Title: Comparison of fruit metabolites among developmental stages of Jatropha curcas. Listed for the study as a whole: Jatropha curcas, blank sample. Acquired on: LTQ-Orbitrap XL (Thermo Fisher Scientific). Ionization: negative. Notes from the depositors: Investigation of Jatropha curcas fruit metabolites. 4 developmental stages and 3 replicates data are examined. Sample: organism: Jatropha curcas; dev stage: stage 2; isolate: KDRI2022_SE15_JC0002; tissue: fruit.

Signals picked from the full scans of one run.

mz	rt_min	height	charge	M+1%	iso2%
457.022	20.39	1.2e5	2	43	-
507.171	20.42	2.0e5	-	-	-
817.062	20.42	1.2e5	-	-	-
851.034	20.42	1.1e5	-	-	-
744.377	20.45	4.0e5	1	26	-
981.083	20.45	3.8e5	1	45	-
997.078	20.45	3.8e5	1	54	-
477.160	20.45	1.7e5	-	-	-
963.071	20.45	1.1e5	1	41	-
742.285	20.48	4.6e5	1	43	-
429.152	20.48	3.6e5	-	-	-
393.176	20.48	2.6e5	-	-	-
153.019	20.48	2.5e5	-	-	-
433.207	20.48	1.4e5	-	-	-
459.150	20.48	1.0e5	-	-	-
613.144	20.50	3.7e5	1	27	52
447.104	20.50	2.5e5	-	-	-
1263.156	20.50	2.0e5	1	61	31
351.035	20.50	1.4e5	-	-	-
1459.245	20.50	1.3e5	1	49	-
537.087	20.50	1.3e5	-	-	-
431.150	20.50	1.2e5	-	-	-
447.075	20.50	1.2e5	-	-	-
1399.172	20.50	1.2e5	1	52	39
841.276	20.50	1.1e5	-	-	-
631.129	20.50	1.1e5	1	30	-
923.633	20.50	1.0e5	-	-	-
327.050	20.53	6.4e5	1	14	-
1343.793	20.53	5.4e5	-	-	-
357.061	20.53	4.3e5	1	19	-
1244.301	20.53	3.2e5	1	58	20
510.088	20.53	2.8e5	1	20	-
1223.187	20.53	2.6e5	2	111	-
1447.237	20.53	2.5e5	2	156	-
483.069	20.53	2.1e5	-	-	-
429.082	20.53	1.3e5	-	-	-
581.113	20.53	1.3e5	-	-	-
799.135	20.53	1.1e5	1	49	-
1147.181	20.53	1.0e5	2	115	-
1103.119	20.53	1.0e5	-	-	-
796.201	20.56	7.0e5	1	39	8
999.137	20.56	3.5e5	2	91	-
588.098	20.56	2.6e5	1	27	-
447.109	20.56	1.4e5	-	-	-
931.168	20.56	1.3e5	1	37	-
563.049	20.58	7.2e5	2	54	-
601.233	20.58	1.6e5	1	26	-
1047.203	20.58	1.4e5	-	-	-
1128.109	20.58	1.3e5	1	64	-
372.213	20.58	1.0e5	-	-	-
923.133	20.58	1.0e5	-	-	-
599.103	20.61	5.2e5	1	24	-
983.100	20.61	1.7e5	1	55	-
585.051	20.61	1.4e5	-	-	-
330.203	20.61	1.0e5	-	-	-
875.324	20.64	6.0e5	1	40	-
1145.684	20.64	3.9e5	1	68	31
440.928	20.64	2.9e5	-	-	-
528.164	20.64	2.4e5	1	30	-
999.094	20.64	2.1e5	1	55	-
733.161	20.64	1.5e5	-	-	-
661.022	20.64	1.3e5	2	48	-
490.038	20.64	1.2e5	-	-	-
565.155	20.64	9.9e4	-	-	-
905.176	20.67	2.0e5	1	47	-
737.171	20.67	1.5e5	-	-	-
983.062	20.67	1.2e5	-	-	-
962.497	20.67	1.1e5	1	54	-
672.219	20.67	9.9e4	-	-	-
509.223	20.69	4.7e5	1	25	-
577.134	20.69	4.5e5	1	40	-
1178.427	20.69	2.2e5	1	62	-
925.093	20.69	1.9e5	-	-	-
623.139	20.69	1.4e5	-	-	-
453.037	20.69	1.0e5	-	-	-
384.078	20.69	9.8e4	-	-	-
394.107	20.72	7.2e5	-	-	-
697.210	20.72	5.5e5	1	31	-
568.070	20.72	5.1e5	1	26	82
1001.109	20.72	4.1e5	1	54	17
350.098	20.72	1.9e5	-	-	-
304.112	20.72	1.6e5	-	-	-
559.035	20.72	1.6e5	2	42	-
1134.083	20.72	1.4e5	2	150	-
479.249	20.72	1.1e5	-	-	-
1448.787	20.72	1.1e5	-	-	-
461.165	20.75	7.1e5	1	21	-
643.056	20.75	5.8e5	-	-	-
1261.104	20.75	5.2e5	1	67	29
630.048	20.75	4.4e5	2	58	-
1119.077	20.75	1.6e5	1	52	-
399.025	20.75	1.4e5	-	-	-
853.091	20.75	1.4e5	2	84	-
1028.066	20.75	1.3e5	2	70	-
287.149	20.75	1.1e5	-	-	-
415.160	20.75	9.9e4	-	-	-
451.087	20.78	8.9e5	1	19	-
307.139	20.78	6.2e5	-	-	-
990.069	20.78	2.0e5	2	83	-
1272.619	20.78	1.2e5	1	46	-
1147.073	20.81	6.6e5	1	59	22
801.077	20.81	5.5e5	1	35	9
564.027	20.81	2.7e5	2	51	-
300.192	20.81	2.4e5	-	-	-
1156.078	20.81	2.2e5	2	100	-
600.026	20.81	2.1e5	2	61	-
692.022	20.81	2.0e5	2	65	-
971.100	20.81	1.2e5	1	50	-
683.017	20.81	1.1e5	-	-	-
756.592	20.81	1.0e5	2	83	-
535.108	20.84	5.2e5	1	28	-
1087.052	20.84	3.3e5	1	60	17
542.032	20.84	2.5e5	2	72	-
1058.075	20.84	2.0e5	2	72	-
838.211	20.84	1.9e5	-	-	-
1129.061	20.84	1.7e5	1	60	-
605.040	20.84	1.7e5	2	72	-
543.022	20.84	1.6e5	2	50	-
709.071	20.84	1.1e5	-	-	-
755.238	20.84	1.0e5	-	-	-
937.202	20.87	5.6e5	1	32	-
484.039	20.87	3.3e5	2	43	-
1389.132	20.87	2.8e5	2	121	-
1273.118	20.87	1.5e5	-	-	-
337.092	20.87	1.5e5	-	-	-
545.059	20.87	1.0e5	-	-	-
1147.574	20.87	1.0e5	-	-	-
969.084	20.90	8.1e5	1	38	-
357.061	20.90	3.6e5	-	-	-
510.088	20.90	3.4e5	1	27	-
941.197	20.90	3.4e5	-	-	-
1235.198	20.90	2.3e5	-	-	-
321.025	20.90	1.9e5	-	-	-
931.168	20.90	1.7e5	-	-	-
769.124	20.90	1.3e5	-	-	-
976.090	20.90	1.2e5	-	-	-
671.055	20.90	1.0e5	-	-	-
371.098	20.93	8.8e5	1	15	-
393.045	20.93	7.0e5	2	43	-
1415.167	20.93	5.0e5	1	62	41
819.197	20.93	3.9e5	1	40	-
1397.158	20.93	1.7e5	1	104	61
644.059	20.93	1.5e5	-	-	-
447.078	20.93	1.3e5	-	-	-
1191.117	20.93	1.3e5	2	89	-
1281.119	20.93	9.9e4	2	149	-
742.285	20.96	4.2e5	1	34	-
429.152	20.96	3.5e5	-	-	-
1263.165	20.96	1.0e5	1	103	-
479.082	20.99	4.0e5	1	24	-
613.144	20.99	2.9e5	1	25	61
1067.580	20.99	2.9e5	-	-	-
1057.571	20.99	1.8e5	-	-	-
587.139	20.99	1.4e5	-	-	-
1182.110	20.99	1.1e5	2	149	-
1048.064	21.02	1.3e5	2	132	-
645.238	21.02	1.3e5	-	-	-
1068.082	21.02	1.1e5	-	-	-
661.049	21.05	6.9e5	2	71	-
1323.104	21.05	5.7e5	1	54	19
1145.085	21.05	5.4e5	2	102	-
652.043	21.05	4.5e5	2	46	-
1136.081	21.05	1.9e5	2	84	-
379.160	21.05	1.7e5	-	-	-
476.040	21.05	1.6e5	2	58	-
584.009	21.05	1.4e5	2	65	-
585.007	21.05	1.3e5	-	-	-
643.036	21.05	1.3e5	-	-	-
684.051	21.05	1.2e5	2	95	-
1066.075	21.08	1.0e6	2	94	-
166.998	21.08	3.1e5	-	-	-
617.113	21.08	1.5e5	-	-	-
949.021	21.08	1.3e5	1	49	-
451.022	21.11	4.4e5	2	39	-
377.181	21.11	3.0e5	-	-	-
506.033	21.11	2.4e5	2	50	-
300.998	21.11	1.5e5	-	-	-
593.516	21.11	1.4e5	2	116	-
298.983	21.11	1.2e5	-	-	-
965.088	21.14	9.3e5	1	46	-
495.149	21.14	2.6e5	-	-	-
456.014	21.14	2.6e5	2	63	-
925.094	21.14	2.5e5	1	54	-
391.160	21.14	2.3e5	-	-	-
913.034	21.14	1.7e5	-	-	-
1141.622	21.14	1.6e5	2	121	-
463.217	21.17	2.7e5	-	-	-
657.584	21.17	1.4e5	2	65	-
442.017	21.17	1.3e5	-	-	-
493.228	21.17	1.3e5	-	-	-
1398.571	21.17	1.3e5	1	45	-
1352.115	21.20	4.1e5	2	122	-
823.075	21.20	3.8e5	1	34	25
1343.108	21.20	3.5e5	2	92	-
1361.120	21.20	2.9e5	2	111	-
877.083	21.20	2.6e5	2	111	-
1397.068	21.20	1.8e5	-	-	-
1136.208	21.20	1.6e5	1	51	-
1181.669	21.20	1.5e5	-	-	-
627.155	21.20	1.0e5	-	-	-
1272.138	21.20	1.0e5	-	-	-
1426.093	21.23	2.9e5	-	-	-
983.098	21.23	1.7e5	1	75	-
511.238	21.23	1.2e5	-	-	-
1415.084	21.26	5.0e5	-	-	-
937.093	21.26	4.0e5	1	53	13
1416.588	21.26	2.9e5	1	27	-
501.018	21.26	2.0e5	-	-	-
1407.081	21.26	1.4e5	2	95	-
1451.104	21.26	1.3e5	2	175	-
594.515	21.26	1.1e5	-	-	-
949.559	21.29	7.2e5	1	30	-
967.034	21.29	4.0e5	1	23	-
468.043	21.29	2.4e5	2	46	-
539.248	21.29	2.2e5	1	30	-
940.053	21.29	1.4e5	-	-	-
1397.571	21.29	1.4e5	2	165	-
1406.075	21.29	1.2e5	2	128	-
1284.089	21.29	1.1e5	-	-	-
1284.421	21.29	9.8e4	-	-	-
1003.044	21.32	3.4e5	-	-	-
1316.176	21.32	3.2e5	1	77	25
593.014	21.32	2.3e5	-	-	-
1132.617	21.32	1.5e5	2	82	-
1426.598	21.32	1.2e5	1	77	-
1424.088	21.35	7.4e5	2	150	-
1415.585	21.35	5.7e5	-	-	-
1442.098	21.35	4.9e5	2	136	-
1416.085	21.35	4.3e5	1	27	17
1111.109	21.35	3.4e5	1	53	21
555.051	21.35	2.7e5	2	56	-
484.534	21.35	2.4e5	-	-	-
1187.036	21.35	1.9e5	1	75	-
967.125	21.35	1.3e5	1	49	-
960.068	21.35	1.3e5	-	-	-
1005.040	21.35	1.2e5	-	-	-
527.233	21.35	1.1e5	-	-	-
492.013	21.38	1.1e5	-	-	-
1212.122	21.40	6.9e5	2	120	-
853.090	21.40	1.4e5	2	79	-
1182.112	21.40	1.1e5	2	103	-
465.103	21.43	1.1e6	1	18	-
511.108	21.43	8.8e5	1	24	-
838.212	21.43	3.4e5	1	51	-
979.212	21.43	2.8e5	-	-	-
1203.117	21.43	2.5e5	2	145	-
525.079	21.43	2.4e5	-	-	-
709.072	21.43	2.3e5	1	35	68
1311.130	21.43	1.9e5	2	149	-
1457.177	21.43	1.9e5	1	65	42
1194.112	21.43	1.3e5	2	161	-
955.213	21.43	1.0e5	-	-	-
1030.062	21.43	1.0e5	-	-	-
1004.047	21.46	1.3e5	-	-	-
1189.033	21.46	1.3e5	-	-	-
153.019	21.46	1.1e5	-	-	-
595.165	21.49	9.7e5	1	30	6
1066.076	21.49	8.3e5	2	100	-
1029.104	21.49	7.6e5	1	47	19
1057.070	21.49	3.5e5	2	98	-
539.249	21.53	5.8e5	1	30	-
564.027	21.53	3.9e5	2	51	-
1165.586	21.53	3.3e5	1	23	-
1201.060	21.53	2.2e5	1	40	-
1048.065	21.53	2.0e5	2	122	-
600.026	21.53	1.4e5	-	-	-
692.023	21.53	1.3e5	-	-	-
573.033	21.56	3.6e5	2	57	-
1147.073	21.56	3.0e5	1	62	19
1129.059	21.56	2.8e5	1	56	31
551.038	21.56	2.5e5	2	55	-
585.051	21.56	1.3e5	-	-	-
509.223	21.59	8.9e5	1	20	-
981.083	21.59	4.3e5	1	47	-
441.082	21.59	2.3e5	1	25	-
645.239	21.59	1.7e5	-	-	-
463.217	21.59	1.5e5	-	-	-
490.038	21.59	1.2e5	2	73	-
869.346	21.62	4.9e5	1	44	-
297.061	21.62	2.8e5	-	-	-
951.075	21.62	2.4e5	-	-	-
454.045	21.62	1.6e5	-	-	-
395.110	21.62	1.5e5	-	-	-
365.145	21.62	1.3e5	-	-	-
373.150	21.62	1.3e5	-	-	-
823.340	21.62	1.3e5	-	-	-
960.579	21.62	1.2e5	-	-	-
831.088	21.62	1.2e5	-	-	-
391.160	21.65	5.6e5	1	17	-
321.025	21.65	3.4e5	1	16	-
603.134	21.65	3.0e5	1	21	-
377.181	21.65	1.5e5	-	-	-
889.182	21.65	1.1e5	-	-	-
1320.650	21.65	9.9e4	-	-	-
385.113	21.68	9.2e5	1	17	-
1142.438	21.68	3.0e5	1	50	-
1178.428	21.68	2.8e5	-	-	-
221.045	21.68	2.1e5	-	-	-
442.924	21.68	1.9e5	-	-	-
127.076	21.68	1.1e5	-	-	-
793.329	21.71	6.6e5	1	41	-
171.066	21.71	6.0e5	-	-	-
1146.687	21.71	3.3e5	1	38	16
829.306	21.71	1.4e5	-	-	-
1013.298	21.71	1.4e5	1	54	-
1035.075	21.71	1.3e5	2	80	-
387.092	21.71	1.3e5	-	-	-
962.496	21.71	1.3e5	1	72	-
880.198	21.71	1.2e5	-	-	-
225.113	21.74	8.4e5	1	8	-
350.097	21.74	2.2e5	-	-	-
623.160	21.74	1.9e5	1	32	-
1448.787	21.74	1.4e5	1	74	49
394.107	21.77	8.1e5	-	-	-
568.070	21.77	6.9e5	1	27	67
697.210	21.77	6.5e5	1	35	8
528.164	21.77	3.1e5	-	-	-
440.927	21.77	3.0e5	1	17	-
438.930	21.77	2.7e5	1	15	-
266.964	21.77	2.2e5	-	-	-
304.112	21.77	2.1e5	-	-	-
399.025	21.77	1.8e5	-	-	-
1179.431	21.77	1.8e5	1	28	-
1049.288	21.77	1.3e5	-	-	-
641.113	21.80	6.7e5	1	31	7
599.102	21.80	4.7e5	1	24	-
660.396	21.80	2.0e5	-	-	-
243.123	21.80	1.4e5	-	-	-
1133.093	21.80	1.1e5	1	59	-
567.170	21.80	1.1e5	-	-	-
307.139	21.83	3.6e5	-	-	-
813.119	21.83	2.4e5	1	46	58
1255.094	21.83	1.2e5	1	62	-
1121.094	21.83	1.1e5	1	78	-
473.035	21.83	1.0e5	-	-	-
903.330	21.86	1.1e6	1	62	18
239.092	21.86	8.3e5	1	13	-
519.113	21.86	5.1e5	1	27	-
942.258	21.86	4.5e5	1	51	-
629.126	21.86	3.5e5	-	-	-
857.324	21.86	3.5e5	-	-	-
559.537	21.86	1.8e5	2	34	-
565.118	21.86	1.4e5	-	-	-
384.078	21.86	1.2e5	-	-	-
587.153	21.86	9.9e4	-	-	-
1025.254	21.88	6.8e5	1	48	-
936.248	21.88	2.7e5	1	55	-
766.129	21.88	2.4e5	2	66	-
477.139	21.88	1.9e5	-	-	-
650.135	21.88	1.3e5	-	-	-
592.253	21.88	1.1e5	1	34	-
467.074	21.91	3.5e5	1	21	38
671.197	21.91	2.2e5	-	-	-
953.306	21.91	2.1e5	-	-	-
453.197	21.91	1.8e5	-	-	-
623.116	21.91	1.7e5	-	-	-
751.113	21.91	1.6e5	-	-	-
807.108	21.91	1.3e5	-	-	-
982.683	21.91	1.2e5	-	-	-
873.320	21.93	9.6e5	1	51	-
1019.244	21.93	6.6e5	1	61	18
651.066	21.93	5.7e5	1	35	64
477.103	21.93	5.3e5	1	20	-
827.313	21.93	2.2e5	1	56	-
657.217	21.93	1.9e5	-	-	-
899.179	21.93	1.8e5	-	-	-
494.093	21.93	1.8e5	-	-	-
1195.731	21.93	1.7e5	-	-	-
979.176	21.93	1.7e5	2	96	-
1212.309	21.93	1.6e5	1	66	-
730.155	21.93	1.4e5	2	64	-
1233.684	21.93	1.1e5	-	-	-
531.243	21.93	1.0e5	-	-	-
617.150	21.96	1.0e6	1	32	5
1371.213	21.96	8.5e5	1	92	29
1117.208	21.96	5.7e5	2	96	-
1371.715	21.96	4.4e5	2	178	-
883.211	21.96	4.0e5	2	70	-
1099.766	21.96	1.6e5	2	70	-
1049.255	21.96	1.4e5	-	-	-
1259.418	21.96	1.4e5	1	105	72
703.092	21.96	1.2e5	2	74	-
643.605	21.98	4.7e5	2	75	-
433.104	21.98	3.3e5	-	-	-
1409.166	21.98	1.6e5	2	163	-
1378.202	21.98	1.2e5	2	120	-
859.658	21.98	1.1e5	2	109	-
975.085	21.98	9.8e4	-	-	-
1162.151	22.01	4.6e5	2	138	-
393.046	22.01	2.3e5	2	29	-
769.088	22.01	2.2e5	1	40	-
1153.145	22.01	2.0e5	2	97	-
692.093	22.03	6.3e5	2	67	-
946.098	22.03	4.7e5	2	117	-
579.035	22.03	3.3e5	2	36	-
1416.157	22.03	1.9e5	2	122	-
580.033	22.03	1.7e5	-	-	-
953.590	22.06	5.3e5	1	21	-
458.030	22.06	3.9e5	2	55	-
453.038	22.06	3.2e5	2	52	-
